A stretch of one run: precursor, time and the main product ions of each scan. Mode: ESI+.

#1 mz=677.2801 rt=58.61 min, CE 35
{"peak_mz": [259.0259, 271.1313, 301.2479, 319.1631, 337.2380, 373.4318, 383.3510, 529.1426, 530.1518, 602.5195, 609.3779, 617.4125, 627.2734, 641.2995, 644.7271, 645.4044, 658.3542, 659.3149],
 "I": [9.4, 11.0, 37.4, 29.9, 45.4, 7.0, 11.3, 7.2, 7.7, 7.4, 6.6, 10.3, 30.2, 18.2, 8.6, 39.4, 9.8, 100.0]}

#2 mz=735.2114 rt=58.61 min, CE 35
{"peak_mz": [271.0665, 313.2473, 433.2205, 475.3090, 487.2554, 501.1574, 519.1553, 649.2779, 716.6436, 717.4772],
 "I": [100.0, 2.6, 3.4, 3.6, 5.5, 2.5, 52.6, 6.7, 2.2, 3.1]}

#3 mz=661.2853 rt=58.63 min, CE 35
{"peak_mz": [301.2185, 467.4587, 490.3572, 506.3904, 508.3095, 538.1547, 547.0890, 611.2820, 615.3580, 616.8558, 617.5225, 618.3657, 625.2945, 628.4276, 629.3204, 633.3692, 642.5928, 643.3343],
 "I": [2.4, 2.7, 2.2, 8.2, 8.5, 5.3, 3.2, 21.9, 2.1, 3.6, 10.9, 2.6, 3.7, 7.5, 24.5, 2.7, 19.3, 100.0]}

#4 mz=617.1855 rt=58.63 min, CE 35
{"peak_mz": [301.2764, 315.1218, 358.2780, 360.2149, 441.2625, 479.5218, 545.3769, 571.3858, 572.3240, 573.3889, 580.3129, 581.3971, 583.4833, 585.4473, 589.4728, 592.0472, 598.4039, 599.3864],
 "I": [6.5, 8.1, 10.3, 9.7, 8.1, 9.1, 11.0, 27.6, 42.4, 64.6, 6.5, 15.8, 8.2, 21.9, 9.3, 12.3, 81.4, 100.0]}

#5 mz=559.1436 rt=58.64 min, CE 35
{"peak_mz": [195.1646, 271.2699, 385.1545, 392.3284, 426.0334, 444.8181, 469.1664, 473.3812, 498.3907, 514.5201, 515.2703, 523.0323, 526.2372, 527.3505, 531.4601, 535.3801, 540.3029, 541.3472],
 "I": [35.9, 10.1, 13.0, 10.5, 15.9, 11.2, 9.3, 19.4, 17.7, 24.3, 23.8, 11.7, 10.7, 18.9, 29.2, 12.0, 63.5, 100.0]}

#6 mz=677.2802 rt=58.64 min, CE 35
{"peak_mz": [259.2698, 271.1831, 301.2509, 319.1268, 337.1309, 383.2831, 492.4177, 529.3693, 547.2078, 552.4688, 617.3657, 627.1912, 633.6630, 641.1852, 645.2515, 649.5677, 658.3508, 659.3897],
 "I": [8.7, 6.9, 25.1, 38.8, 32.5, 8.3, 5.1, 10.9, 6.2, 5.0, 8.4, 19.7, 5.7, 19.3, 38.1, 6.6, 15.9, 100.0]}

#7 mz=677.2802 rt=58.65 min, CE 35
{"peak_mz": [301.2647, 311.2012, 315.1830, 319.2048, 337.0702, 410.3505, 428.2251, 438.2473, 456.2563, 513.2187, 530.6455, 531.3145, 549.1489, 603.4022, 642.4460, 645.2758, 659.3484, 660.2597],
 "I": [10.1, 13.0, 14.8, 13.6, 14.0, 15.9, 14.5, 21.7, 17.7, 64.3, 16.8, 100.0, 61.4, 47.9, 16.7, 16.9, 26.2, 68.0]}

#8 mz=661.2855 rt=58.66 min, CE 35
{"peak_mz": [334.3946, 431.2173, 494.3978, 504.3828, 506.3882, 508.3315, 514.4793, 526.3604, 538.2223, 585.3184, 601.3940, 611.3854, 617.2422, 628.1958, 629.1863, 641.7469, 642.5212, 643.2860],
 "I": [2.0, 2.0, 2.4, 4.9, 3.3, 7.4, 2.7, 2.7, 14.4, 2.2, 3.2, 9.3, 6.2, 8.8, 22.3, 5.1, 13.8, 100.0]}

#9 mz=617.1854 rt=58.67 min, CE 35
{"peak_mz": [286.9701, 315.2819, 441.0098, 452.3624, 527.3372, 529.4131, 549.3898, 557.4359, 571.3831, 572.4550, 573.4292, 581.2324, 584.3336, 585.3635, 598.3087, 599.2899, 607.4100, 608.5825],
 "I": [10.3, 7.0, 7.0, 15.1, 7.2, 6.9, 6.3, 10.5, 9.2, 18.8, 29.1, 11.8, 7.6, 23.1, 50.1, 100.0, 5.4, 5.1]}

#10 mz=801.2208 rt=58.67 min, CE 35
{"peak_mz": [286.0170, 301.1053],
 "I": [10.0, 100.0]}

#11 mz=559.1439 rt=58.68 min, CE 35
{"peak_mz": [210.9634, 311.0367, 343.2480, 357.1340, 378.0099, 395.1566, 455.2526, 458.4321, 460.4105, 478.2687, 485.9830, 490.6544, 514.6706, 524.3046, 531.4317, 540.5001, 541.3689, 547.7806],
 "I": [17.7, 19.3, 31.0, 16.2, 15.8, 16.7, 15.9, 15.2, 15.7, 15.6, 24.9, 15.6, 21.4, 15.9, 18.6, 86.9, 100.0, 26.9]}

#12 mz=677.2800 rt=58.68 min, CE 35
{"peak_mz": [271.1306, 301.1661, 319.2435, 337.0569, 383.3705, 512.4247, 529.3409, 530.2665, 547.0464, 601.4806, 609.4178, 627.2305, 633.3749, 641.1009, 645.2481, 658.2924, 659.3304, 660.4182],
 "I": [9.0, 25.9, 35.3, 34.4, 14.0, 6.5, 8.6, 8.3, 13.0, 9.8, 7.6, 24.5, 9.4, 25.8, 18.6, 14.9, 100.0, 6.8]}

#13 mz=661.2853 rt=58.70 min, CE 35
{"peak_mz": [323.1884, 458.3218, 494.4899, 496.3204, 506.2181, 508.3906, 538.2729, 575.3665, 585.5176, 599.3229, 611.3058, 626.4496, 628.5911, 629.3634, 633.1216, 642.3915, 643.3505, 644.7010],
 "I": [3.3, 3.2, 3.0, 5.4, 11.6, 7.9, 4.5, 3.6, 5.3, 2.9, 20.2, 2.9, 17.1, 37.9, 2.6, 25.0, 100.0, 2.8]}

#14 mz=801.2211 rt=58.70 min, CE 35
{"peak_mz": [286.0853, 301.0866],
 "I": [8.7, 100.0]}

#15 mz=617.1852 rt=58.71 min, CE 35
{"peak_mz": [285.1970, 441.2673, 453.0046, 462.4122, 464.2916, 482.0739, 538.5874, 555.4609, 571.3852, 572.3668, 573.2587, 581.3940, 583.1885, 584.4013, 597.3859, 598.2729, 599.2568, 607.3122],
 "I": [12.0, 12.0, 8.6, 8.7, 6.4, 6.8, 10.3, 8.1, 23.1, 24.0, 41.6, 16.0, 17.5, 10.9, 8.9, 48.8, 100.0, 11.6]}

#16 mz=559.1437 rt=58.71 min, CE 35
{"peak_mz": [226.9126, 274.2791, 315.2061, 319.3975, 394.1932, 429.2207, 432.1657, 439.7659, 486.8983, 496.3417, 504.2374, 527.2177, 531.5430, 540.3920, 541.1688, 541.8742, 543.1266, 553.9019],
 "I": [15.0, 11.5, 11.0, 11.2, 10.2, 8.9, 13.8, 9.6, 17.5, 11.0, 26.4, 12.2, 10.3, 66.7, 100.0, 9.7, 15.1, 8.7]}

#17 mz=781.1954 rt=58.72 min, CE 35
{"peak_mz": [245.1280, 271.1134, 367.2428, 433.1449, 475.2908, 519.1990, 533.3817, 695.0648, 763.4384],
 "I": [2.8, 69.7, 2.1, 8.1, 3.7, 100.0, 5.7, 3.0, 2.6]}

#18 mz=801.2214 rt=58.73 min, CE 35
{"peak_mz": [258.0657, 286.0629, 301.0797],
 "I": [2.4, 8.6, 100.0]}

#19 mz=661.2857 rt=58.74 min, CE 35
{"peak_mz": [479.3533, 504.3775, 508.3143, 526.3753, 536.3090, 537.5154, 538.4193, 579.8631, 599.3892, 606.4659, 611.2548, 613.4418, 617.3340, 625.3439, 628.6240, 629.3890, 642.5444, 643.2868],
 "I": [3.5, 4.0, 12.0, 3.5, 4.6, 6.8, 12.0, 3.7, 3.8, 3.7, 17.3, 4.3, 12.6, 3.7, 18.1, 25.4, 17.4, 100.0]}

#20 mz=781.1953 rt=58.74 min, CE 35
{"peak_mz": [271.1573, 313.1057, 433.1399, 475.1291, 519.1777, 533.2530, 695.0993, 762.6188, 763.3886],
 "I": [73.4, 2.1, 8.1, 3.3, 100.0, 8.0, 4.7, 2.8, 3.0]}

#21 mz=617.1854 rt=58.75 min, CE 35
{"peak_mz": [287.2477, 351.2709, 434.1865, 441.2451, 446.3063, 480.2950, 555.0284, 556.3374, 571.2889, 572.4597, 573.3990, 581.3053, 584.5240, 585.4067, 586.5203, 589.3810, 598.4724, 599.4272],
 "I": [7.8, 7.0, 9.5, 16.2, 10.9, 6.9, 26.9, 21.0, 9.8, 55.6, 51.5, 15.1, 10.4, 17.3, 6.9, 13.6, 79.8, 100.0]}

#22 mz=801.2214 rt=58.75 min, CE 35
{"peak_mz": [286.1342, 301.1082, 302.0992],
 "I": [9.6, 100.0, 14.1]}

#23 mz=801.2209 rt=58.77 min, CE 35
{"peak_mz": [258.1522, 286.0958, 301.1164],
 "I": [2.5, 9.8, 100.0]}

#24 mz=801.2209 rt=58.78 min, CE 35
{"peak_mz": [258.0697, 286.0259, 301.1054, 302.1150],
 "I": [2.1, 8.9, 100.0, 10.9]}

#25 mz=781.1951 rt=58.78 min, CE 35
{"peak_mz": [245.2411, 271.0685, 313.2816, 433.1702, 475.1935, 519.1823, 533.2280, 695.0627, 762.6929],
 "I": [2.2, 77.6, 2.3, 8.6, 3.5, 100.0, 6.3, 3.9, 2.0]}

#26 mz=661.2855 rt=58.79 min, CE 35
{"peak_mz": [506.2761, 508.3442, 538.4128, 549.8657, 565.2743, 574.4438, 581.4052, 600.3265, 601.7764, 610.3681, 611.3309, 617.3355, 625.2269, 628.2055, 629.2865, 633.2534, 642.5970, 643.4416],
 "I": [13.1, 15.3, 23.3, 3.3, 3.8, 4.0, 3.5, 6.2, 5.4, 4.1, 12.8, 13.8, 6.3, 21.5, 49.4, 5.4, 30.7, 100.0]}

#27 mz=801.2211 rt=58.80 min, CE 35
{"peak_mz": [258.0789, 286.1492, 301.0929],
 "I": [2.0, 9.3, 100.0]}

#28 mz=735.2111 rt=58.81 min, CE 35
{"peak_mz": [271.0546, 487.2739, 519.1418],
 "I": [100.0, 6.6, 41.1]}

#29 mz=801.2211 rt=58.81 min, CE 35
{"peak_mz": [258.0842, 286.1450, 301.1151, 302.1283],
 "I": [2.3, 8.5, 100.0, 12.9]}

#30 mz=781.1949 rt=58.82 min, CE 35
{"peak_mz": [245.1280, 271.1250, 433.1755, 475.2513, 501.0948, 515.2380, 519.1516, 533.2582, 695.1415, 762.5101, 763.2684],
 "I": [2.2, 72.2, 7.4, 3.2, 2.3, 2.1, 100.0, 5.9, 3.5, 2.1, 2.7]}

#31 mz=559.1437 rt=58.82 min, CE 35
{"peak_mz": [308.3165, 367.3870, 404.3262, 411.0258, 451.3821, 459.4760, 489.5535, 494.2215, 506.5529, 513.4979, 515.0154, 516.7062, 522.1489, 523.5366, 530.8578, 538.7233, 540.3917, 541.2934],
 "I": [11.4, 12.7, 11.4, 12.4, 11.1, 19.3, 12.0, 12.1, 10.9, 14.7, 14.9, 12.1, 24.4, 18.4, 19.8, 11.3, 34.7, 100.0]}

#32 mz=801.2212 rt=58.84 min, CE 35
{"peak_mz": [286.1107, 301.1052],
 "I": [8.5, 100.0]}

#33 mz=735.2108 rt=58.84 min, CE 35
{"peak_mz": [271.0867, 487.2272, 519.1318],
 "I": [100.0, 8.4, 36.8]}

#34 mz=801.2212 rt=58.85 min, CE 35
{"peak_mz": [258.0967, 286.0845, 301.1268, 302.1941],
 "I": [2.1, 8.7, 100.0, 15.5]}

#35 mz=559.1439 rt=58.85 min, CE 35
{"peak_mz": [217.0075, 375.3701, 415.3441, 444.2874, 487.7143, 513.4706, 514.9577, 519.3248, 523.4002, 524.3609, 531.3986, 532.3904, 534.7798, 540.2891, 541.4960, 542.8427, 549.8563, 550.6365],
 "I": [16.3, 14.8, 21.0, 15.3, 17.4, 14.5, 24.6, 15.7, 30.3, 24.3, 45.2, 20.0, 15.2, 100.0, 92.3, 17.9, 22.8, 13.0]}

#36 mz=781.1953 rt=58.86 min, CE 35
{"peak_mz": [271.0792, 313.1331, 433.0366, 475.3277, 519.1985, 533.2192, 695.3544, 762.4768, 763.4883],
 "I": [68.8, 2.7, 8.6, 3.4, 100.0, 8.6, 3.4, 4.6, 3.3]}

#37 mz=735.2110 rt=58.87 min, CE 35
{"peak_mz": [271.0861, 487.3351, 519.1594],
 "I": [100.0, 6.9, 35.6]}

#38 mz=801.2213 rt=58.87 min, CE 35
{"peak_mz": [286.0588, 301.1309],
 "I": [7.6, 100.0]}

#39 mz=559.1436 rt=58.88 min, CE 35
{"peak_mz": [271.0757, 293.0434, 311.0659, 330.2158, 355.0599, 379.2311, 393.1814, 436.2296, 471.0898, 473.1832, 497.3253, 514.5448, 515.1933, 516.7122, 530.7709, 540.3015, 541.2604, 549.5460],
 "I": [15.4, 11.8, 12.7, 10.8, 19.9, 18.4, 11.4, 17.0, 9.7, 12.3, 20.1, 13.0, 17.6, 14.1, 13.3, 93.7, 100.0, 12.9]}

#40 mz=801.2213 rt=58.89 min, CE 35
{"peak_mz": [258.1479, 286.0644, 301.1164, 302.1265],
 "I": [2.1, 8.5, 100.0, 19.2]}

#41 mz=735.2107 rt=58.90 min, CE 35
{"peak_mz": [271.0989, 487.3039, 519.1396],
 "I": [100.0, 7.7, 32.9]}

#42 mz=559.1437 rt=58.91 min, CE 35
{"peak_mz": [256.1090, 283.1968, 414.4088, 439.2011, 468.5021, 477.3856, 483.8111, 486.5173, 512.6800, 514.7758, 528.3151, 530.6953, 531.4498, 535.5143, 537.1427, 540.3197, 541.3099, 550.6520],
 "I": [8.7, 12.4, 8.7, 8.4, 8.3, 8.1, 15.1, 10.2, 12.3, 13.9, 9.2, 8.4, 23.2, 8.2, 11.0, 35.6, 100.0, 17.2]}

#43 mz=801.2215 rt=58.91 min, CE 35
{"peak_mz": [286.0164, 301.1072],
 "I": [8.9, 100.0]}

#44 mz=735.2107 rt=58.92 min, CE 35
{"peak_mz": [271.0732, 272.0786, 313.1984, 487.2338, 488.3224, 519.1461, 520.1819, 717.3023],
 "I": [100.0, 20.3, 2.3, 7.6, 3.5, 35.6, 12.7, 2.1]}

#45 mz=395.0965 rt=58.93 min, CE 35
{"peak_mz": [119.0356, 126.8832, 146.9999, 164.9796, 213.0206, 231.1093, 273.1713, 291.0287, 377.0934],
 "I": [5.7, 4.1, 100.0, 4.5, 2.7, 15.0, 2.5, 10.1, 17.7]}

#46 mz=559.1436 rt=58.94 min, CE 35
{"peak_mz": [311.2000, 328.9327, 342.8595, 395.4033, 413.1197, 424.7704, 447.3839, 484.4313, 492.8976, 498.2806, 507.7851, 515.2547, 527.2689, 531.1625, 540.4069, 541.3741, 549.6523, 550.7000],
 "I": [14.8, 12.3, 13.3, 43.0, 12.9, 15.3, 15.8, 13.6, 21.0, 14.0, 21.3, 18.3, 12.6, 16.8, 75.0, 100.0, 15.4, 18.0]}

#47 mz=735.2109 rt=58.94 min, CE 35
{"peak_mz": [271.0695, 487.1898, 519.1205],
 "I": [100.0, 7.6, 32.2]}

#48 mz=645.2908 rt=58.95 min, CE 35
{"peak_mz": [448.3159, 460.2798, 490.2797, 491.7892, 492.4363, 522.2648, 523.3467, 595.2245, 612.4391, 613.3157],
 "I": [4.0, 2.5, 4.7, 2.4, 6.8, 33.5, 10.6, 3.9, 23.8, 100.0]}

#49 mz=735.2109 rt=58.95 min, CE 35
{"peak_mz": [271.0779, 272.0683, 313.1132, 487.2155, 488.3594, 519.1069, 520.1724],
 "I": [100.0, 37.2, 2.3, 6.5, 6.8, 35.1, 20.8]}

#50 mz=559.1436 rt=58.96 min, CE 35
{"peak_mz": [259.0031, 301.2570, 347.2070, 387.3462, 399.4731, 416.4651, 430.7252, 449.8715, 456.2534, 497.1007, 515.9073, 523.2466, 529.8748, 541.4781, 542.4350, 543.0617, 543.7620, 550.6544],
 "I": [12.0, 14.0, 11.0, 10.0, 9.6, 10.5, 15.3, 10.3, 10.8, 15.4, 27.6, 33.5, 14.9, 100.0, 51.2, 9.9, 17.8, 18.2]}

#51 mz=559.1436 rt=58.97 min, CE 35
{"peak_mz": [328.9953, 360.2806, 363.3774, 387.3702, 390.1964, 394.2385, 395.2250, 396.7158, 486.2067, 504.0468, 508.0237, 513.3026, 514.3766, 522.6683, 523.3832, 540.3629, 541.3983, 544.5546],
 "I": [8.6, 6.2, 6.7, 9.0, 6.5, 6.2, 8.3, 8.5, 11.5, 12.6, 8.9, 16.3, 11.1, 9.9, 15.4, 19.9, 100.0, 23.2]}

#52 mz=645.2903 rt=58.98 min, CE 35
{"peak_mz": [448.2493, 460.2940, 490.3231, 492.2859, 522.2725, 523.3439, 595.3826, 612.3615, 613.3055],
 "I": [3.6, 2.0, 5.3, 8.8, 30.9, 8.4, 3.7, 15.4, 100.0]}

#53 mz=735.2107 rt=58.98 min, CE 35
{"peak_mz": [271.0628, 487.1664, 519.1005],
 "I": [100.0, 7.5, 33.6]}

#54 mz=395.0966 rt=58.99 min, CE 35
{"peak_mz": [119.0362, 126.9598, 146.9782, 164.9903, 213.0264, 231.1294, 255.0792, 273.1282, 291.1723, 377.2934],
 "I": [4.5, 3.5, 100.0, 3.6, 3.5, 21.8, 2.2, 3.4, 8.2, 10.8]}

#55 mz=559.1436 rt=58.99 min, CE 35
{"peak_mz": [267.2226, 319.2037, 330.1360, 362.3170, 379.3618, 394.2556, 395.1998, 398.3910, 445.0054, 446.0373, 484.1245, 494.7616, 516.3987, 531.6292, 541.4471, 542.4620, 543.1693, 544.2155],
 "I": [8.2, 20.9, 8.1, 7.4, 11.1, 10.3, 19.3, 10.0, 9.6, 9.9, 14.5, 8.5, 12.3, 19.8, 100.0, 58.0, 12.8, 8.5]}

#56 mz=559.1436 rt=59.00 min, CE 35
{"peak_mz": [310.6725, 311.2853, 374.4251, 382.1237, 384.8549, 395.1904, 404.1904, 406.4212, 412.6609, 415.2173, 469.2483, 515.4058, 523.3074, 540.4984, 541.4027, 542.8242, 544.3732, 550.4467],
 "I": [10.0, 10.9, 11.2, 8.6, 27.1, 25.4, 12.0, 10.0, 13.0, 9.4, 16.1, 24.8, 20.1, 100.0, 97.4, 20.3, 9.9, 15.1]}

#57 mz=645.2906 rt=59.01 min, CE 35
{"peak_mz": [448.2143, 460.3231, 490.2849, 492.3637, 522.2663, 523.3546, 595.2310, 612.5476, 613.4258],
 "I": [3.4, 2.5, 5.1, 8.2, 33.9, 6.6, 4.9, 13.8, 100.0]}

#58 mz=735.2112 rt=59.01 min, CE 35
{"peak_mz": [271.0894, 487.2601, 519.1411],
 "I": [100.0, 6.6, 33.1]}

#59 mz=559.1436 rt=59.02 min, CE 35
{"peak_mz": [194.9702, 389.0080, 402.2316, 413.2121, 415.2983, 447.5213, 471.8436, 478.3589, 493.2731, 495.9620, 497.2347, 500.7946, 517.0660, 532.2870, 541.1914, 542.2776, 543.3122, 550.3370],
 "I": [11.2, 14.8, 17.8, 24.5, 14.6, 13.9, 19.2, 13.1, 12.9, 11.9, 17.1, 11.8, 13.4, 15.7, 71.9, 100.0, 16.2, 14.3]}

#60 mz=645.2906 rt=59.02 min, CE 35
{"peak_mz": [299.2315, 448.2568, 460.2360, 480.2205, 490.2372, 491.4264, 492.3128, 493.3337, 522.2974, 523.2746, 595.3065, 613.2943, 614.3006],
 "I": [2.3, 3.3, 2.0, 2.1, 4.0, 3.1, 8.5, 2.7, 28.5, 8.6, 2.9, 100.0, 36.4]}

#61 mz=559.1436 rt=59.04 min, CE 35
{"peak_mz": [291.2757, 302.9032, 339.0940, 345.4084, 371.1023, 394.7471, 395.4181, 397.3518, 427.3282, 473.2995, 481.3824, 487.2903, 505.5445, 513.3157, 522.3782, 531.2882, 540.6557, 541.3244],
 "I": [12.1, 11.3, 13.5, 12.8, 15.2, 35.5, 14.5, 15.5, 11.4, 18.7, 13.5, 11.5, 23.9, 24.2, 21.4, 21.7, 76.2, 100.0]}

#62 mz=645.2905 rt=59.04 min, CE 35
{"peak_mz": [448.2312, 460.2621, 480.1216, 490.2774, 492.2769, 522.2853, 523.3234, 595.3950, 613.2499],
 "I": [3.2, 2.3, 2.4, 4.5, 8.7, 30.4, 5.6, 2.6, 100.0]}

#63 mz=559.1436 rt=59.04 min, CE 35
{"peak_mz": [341.1364, 363.3463, 369.8245, 397.9929, 464.1492, 470.0203, 478.9233, 486.9770, 515.6072, 516.2865, 524.6370, 527.5781, 532.4022, 536.0889, 541.3843, 542.4014, 545.3361, 551.0123],
 "I": [18.9, 17.2, 24.1, 17.7, 26.1, 14.6, 18.2, 18.6, 24.7, 22.9, 17.3, 14.0, 32.3, 21.0, 100.0, 60.4, 17.1, 69.0]}

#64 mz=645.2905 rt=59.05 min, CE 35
{"peak_mz": [448.2122, 490.2308, 492.3073, 493.2749, 522.2669, 523.2990, 595.3111, 613.2798, 614.3043],
 "I": [2.7, 5.3, 8.3, 2.1, 30.8, 8.8, 2.7, 100.0, 34.9]}

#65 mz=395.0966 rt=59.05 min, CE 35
{"peak_mz": [119.0552, 127.0373, 147.0188, 165.0274, 213.0344, 231.0244, 255.0925, 273.0782, 291.1935, 377.1787],
 "I": [3.8, 5.8, 100.0, 6.3, 3.6, 31.9, 3.1, 4.8, 7.0, 12.7]}

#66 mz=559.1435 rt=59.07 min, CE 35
{"peak_mz": [291.2997, 295.1044, 329.2876, 369.3552, 376.9983, 395.0270, 435.3721, 469.4066, 473.2222, 477.2820, 499.5430, 505.4495, 515.3601, 523.1590, 524.3099, 531.0063, 540.5272, 541.3939],
 "I": [13.7, 12.3, 9.1, 15.4, 17.8, 41.9, 16.8, 15.1, 11.8, 24.4, 14.3, 17.7, 10.5, 13.8, 15.7, 11.9, 73.2, 100.0]}

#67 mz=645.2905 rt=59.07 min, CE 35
{"peak_mz": [448.3069, 480.3447, 490.3027, 492.2071, 522.2721, 523.3108, 595.2856, 613.2640],
 "I": [3.1, 2.2, 4.1, 8.1, 30.6, 5.5, 3.0, 100.0]}

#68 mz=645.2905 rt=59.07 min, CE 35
{"peak_mz": [448.2065, 480.1856, 490.2279, 491.4752, 492.2571, 493.1833, 522.2819, 523.2640, 595.2106, 613.2875, 614.3806],
 "I": [2.3, 2.2, 3.6, 2.0, 7.4, 2.2, 25.5, 8.4, 3.0, 100.0, 34.5]}

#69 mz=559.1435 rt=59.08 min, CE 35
{"peak_mz": [304.1917, 348.2025, 413.0275, 436.3292, 446.3431, 479.4711, 485.4367, 500.3655, 513.3734, 515.0241, 516.2256, 523.5112, 524.2734, 529.9233, 531.4005, 541.2963, 542.2027, 543.4272],
 "I": [12.0, 10.7, 32.2, 17.2, 10.1, 24.3, 9.9, 15.0, 9.9, 12.0, 44.4, 25.0, 13.7, 14.5, 18.3, 74.6, 100.0, 12.1]}

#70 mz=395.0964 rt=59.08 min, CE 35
{"peak_mz": [118.9754, 127.0413, 147.0040, 165.0954, 187.0246, 213.1426, 231.1194, 255.0523, 273.1628, 291.2044, 377.1737],
 "I": [4.6, 5.6, 100.0, 4.6, 2.6, 5.4, 28.3, 2.3, 4.5, 6.4, 15.6]}

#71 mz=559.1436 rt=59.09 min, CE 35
{"peak_mz": [273.2937, 293.3662, 345.0219, 356.1664, 394.8935, 426.4042, 455.8297, 459.3892, 471.1788, 485.1951, 486.4488, 512.4861, 518.5200, 523.2936, 526.7944, 531.7554, 540.3303, 541.3691],
 "I": [13.5, 9.9, 8.8, 8.7, 22.8, 8.4, 9.8, 13.3, 16.6, 23.2, 24.0, 13.3, 9.8, 23.0, 21.5, 10.0, 43.7, 100.0]}

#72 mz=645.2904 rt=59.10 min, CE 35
{"peak_mz": [299.1407, 448.2239, 490.2455, 492.3221, 493.3441, 522.2476, 523.3154, 595.2991, 613.3035, 614.3032],
 "I": [2.0, 2.4, 4.8, 8.4, 2.3, 27.9, 8.5, 2.7, 100.0, 33.5]}

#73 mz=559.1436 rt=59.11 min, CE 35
{"peak_mz": [318.1171, 335.1793, 385.3365, 413.2961, 429.4127, 434.2325, 440.3124, 475.9067, 477.3177, 487.5250, 499.3083, 514.0397, 523.3868, 528.3631, 531.4772, 541.6466, 542.5496, 550.3533],
 "I": [9.0, 9.7, 11.0, 16.7, 9.7, 8.9, 19.6, 11.3, 10.1, 19.3, 13.1, 21.6, 22.3, 9.5, 15.6, 100.0, 36.5, 13.9]}

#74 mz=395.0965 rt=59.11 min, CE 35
{"peak_mz": [119.0451, 126.9543, 146.9445, 165.0170, 187.0733, 213.0260, 231.0936, 255.0118, 273.1550, 291.0908, 377.0185],
 "I": [3.8, 5.7, 100.0, 4.9, 2.6, 4.2, 27.9, 2.2, 4.0, 6.2, 11.7]}

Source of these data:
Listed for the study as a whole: Petroselinum crispum, blank sample
Acquired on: LTQ-FT (Thermo Fisher Scientific)
This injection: tissue: shoot; treatment: cultivation shelf grown, 34S labeled; organism: Petroselinum crispum; cultivar: Paramount
Title: LC-MS analysis of parsley
Accession: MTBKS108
